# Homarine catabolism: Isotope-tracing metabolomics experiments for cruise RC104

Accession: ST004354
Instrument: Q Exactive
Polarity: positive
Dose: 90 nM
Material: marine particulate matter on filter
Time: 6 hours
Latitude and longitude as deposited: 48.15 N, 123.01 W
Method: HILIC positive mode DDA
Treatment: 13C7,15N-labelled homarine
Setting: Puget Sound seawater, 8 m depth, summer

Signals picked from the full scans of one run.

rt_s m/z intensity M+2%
401 121.078 1.0e4 -
401 107.049 7.3e3 -
401 157.170 7.2e3 -
402 258.929 1.6e4 -
402 201.018 1.2e4 -
402 181.986 1.2e4 -
402 328.157 8.4e3 -
402 313.143 7.3e3 -
402 229.199 6.8e3 -
404 195.123 1.3e4 -
404 199.984 1.0e4 -
404 173.130 7.7e3 -
404 170.093 6.8e3 -
406 182.102 3.0e4 -
406 149.110 1.3e4 -
406 192.102 1.1e4 -
406 237.087 8.3e3 -
406 143.090 8.2e3 -
406 127.125 8.1e3 -
408 128.131 3.4e4 -
408 181.072 1.5e4 -
409 165.076 2.0e4 -
409 83.086 1.7e4 -
409 210.050 1.3e4 -
409 173.130 9.2e3 -
409 233.915 6.9e3 -
409 304.248 6.5e3 -
411 149.103 1.5e4 -
411 204.123 7.6e3 -
411 111.039 6.5e3 -
412 188.092 1.7e4 -
412 274.139 1.0e4 -
414 155.081 3.0e4 -
414 210.134 2.3e4 -
415 289.175 6.5e3 -
417 208.083 6.8e3 -
418 186.112 9.5e3 -
418 400.244 7.4e3 -
420 94.547 1.5e4 -
420 195.123 9.4e3 -
420 304.284 6.5e3 -
421 159.028 3.1e4 -
421 151.073 9.4e3 -
421 213.094 9.0e3 -
422 169.083 8.8e3 -
422 163.075 6.8e3 -
424 138.043 1.3e4 -
424 168.069 6.8e3 -
424 87.056 6.5e3 -
425 95.050 1.9e4 -
425 150.077 1.5e4 -
425 128.143 1.2e4 -
425 175.002 6.8e3 -
427 225.207 4.5e4 -
427 162.112 1.7e4 -
428 176.128 3.9e4 -
428 330.264 9.0e3 -
428 259.169 6.6e3 -
430 228.098 3.7e4 -
430 217.089 1.2e4 -
430 126.103 8.6e3 -
430 100.052 7.0e3 -
430 188.128 6.8e3 -
431 215.089 1.3e4 -
431 250.080 6.8e3 -
433 195.123 8.6e3 -
434 109.076 1.9e4 -
434 261.143 6.5e3 -
435 196.064 1.4e4 -
435 216.096 1.1e4 -
435 273.127 8.4e3 -
435 179.064 6.9e3 -
435 151.096 6.7e3 -
437 361.160 2.0e4 -
438 144.927 4.7e4 -
438 162.112 3.5e4 -
438 94.546 3.2e4 -
438 95.049 1.4e4 -
438 122.970 9.4e3 -
438 130.967 6.5e3 -
440 340.155 3.8e4 -
440 168.149 3.1e4 -
440 85.051 3.0e4 -
440 229.122 2.8e4 -
440 175.108 7.0e3 -
440 245.095 7.0e3 -
441 338.160 3.0e4 -
441 104.107 1.6e4 -
441 206.046 1.3e4 -
441 195.122 1.1e4 -
441 240.232 6.7e3 -
443 150.112 1.9e4 -
443 141.113 1.4e4 -
443 231.929 1.3e4 -
443 340.029 1.3e4 -
443 93.022 9.5e3 -
443 128.081 8.2e3 -
444 88.113 5.3e4 -
444 77.073 8.5e3 -
446 213.094 1.3e4 -
